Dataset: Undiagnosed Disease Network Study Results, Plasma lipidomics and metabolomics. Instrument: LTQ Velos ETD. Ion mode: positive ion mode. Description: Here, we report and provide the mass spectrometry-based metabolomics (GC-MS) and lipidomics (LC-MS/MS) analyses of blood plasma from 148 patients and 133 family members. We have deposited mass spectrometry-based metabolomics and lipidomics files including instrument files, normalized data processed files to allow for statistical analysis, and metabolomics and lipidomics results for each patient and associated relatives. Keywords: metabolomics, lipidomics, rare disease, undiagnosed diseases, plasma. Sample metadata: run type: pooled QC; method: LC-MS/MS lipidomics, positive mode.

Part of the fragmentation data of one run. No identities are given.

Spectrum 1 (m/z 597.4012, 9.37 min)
strong [>15%] | 219.151; 580.365
weak [<15%] | 579.641

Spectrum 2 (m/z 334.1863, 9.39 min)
strong [>15%] | 97.109; 99.110; 101.087; 113.134; 115.041; 157.001; 167.026; 169.074; 171.078; 215.231; 257.217; 274.242; 299.027; 316.249; 317.186
weak [<15%] | 109.063; 123.124; 141.058; 149.106; 155.086; 201.098; 292.297

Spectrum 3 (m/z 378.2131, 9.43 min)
strong [>15%] | 97.049; 99.008; 101.120; 113.048; 115.140; 123.093; 141.067; 155.156; 157.057; 171.119; 248.116; 290.274; 318.272; 320.245; 332.229; 343.189; 360.089; 361.182
weak [<15%] | 163.876; 230.874; 301.233; 341.932

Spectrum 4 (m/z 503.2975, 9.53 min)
strong [>15%] | 443.198; 467.422; 485.392; 486.328
weak [<15%] | 253.158; 281.225; 297.166; 311.269; 313.220; 371.258; 373.196; 375.314; 387.080; 415.313; 427.314; 429.229; 445.291; 459.275; 468.309; 484.471

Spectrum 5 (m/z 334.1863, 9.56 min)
strong [>15%] | 99.080; 101.136; 109.119; 113.085; 115.149; 169.128; 299.318; 316.243; 317.146
weak [<15%] | 111.107; 123.165; 141.136; 143.057; 149.178; 167.051; 171.166; 187.123; 204.192; 215.207; 257.055; 271.110; 274.135

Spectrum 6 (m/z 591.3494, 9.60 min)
strong [>15%] | 461.299; 531.381; 533.239; 572.560; 573.393; 574.348
weak [<15%] | 184.073; 309.289; 339.254; 347.248; 477.308; 487.323; 491.286; 503.337; 515.364; 529.505; 530.706; 545.451; 547.388; 555.565; 556.343; 582.614

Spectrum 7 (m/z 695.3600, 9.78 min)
strong [>15%] | 365.324; 393.304; 407.348; 409.243; 413.282; 421.277; 451.059; 491.369; 507.307; 509.308; 521.340; 565.304; 607.444; 621.435; 635.515; 637.496; 651.510; 659.444; 665.506; 676.563; 677.538; 678.617

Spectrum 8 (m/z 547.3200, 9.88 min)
strong [>15%] | 417.244; 487.265; 528.445; 529.424; 530.314
weak [<15%] | 309.318; 345.246; 375.189; 389.342; 403.330; 415.307; 419.251; 459.375; 471.384; 473.365; 485.448; 488.363; 489.330; 501.379; 503.471; 511.458; 512.386

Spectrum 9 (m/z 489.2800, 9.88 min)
strong [>15%] | 97.064; 99.044; 121.052; 123.042; 123.080; 133.086; 137.057; 139.073; 206.994; 321.213; 400.985; 418.995; 431.209; 445.333; 471.236; 471.421; 478.787
weak [<15%] | 90.884; 120.928; 162.197; 256.168; 401.303

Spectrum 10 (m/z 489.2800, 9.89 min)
strong [>15%] | 401.150; 431.273; 471.359; 472.322; 480.824
weak [<15%] | 269.234; 321.326; 359.199; 361.366; 373.188; 389.415; 412.342; 415.307; 427.332; 429.274; 433.067; 443.419; 445.343; 453.383; 454.307; 470.381

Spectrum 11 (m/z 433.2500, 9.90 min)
strong [>15%] | 415.345; 416.257
weak [<15%] | 141.116; 275.130; 289.187; 303.275; 319.248; 320.914; 333.273; 345.223; 359.331; 373.250; 375.295; 387.273; 389.302; 397.442; 398.402; 405.451; 417.009

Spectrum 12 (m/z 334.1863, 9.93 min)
strong [>15%] | 101.134; 109.096; 113.045; 167.154; 169.018; 171.116; 299.251; 316.284; 317.157
weak [<15%] | 123.106; 131.098; 149.185; 157.186; 165.143; 181.112; 215.094; 257.210; 267.269; 271.311; 275.189; 276.325; 298.264
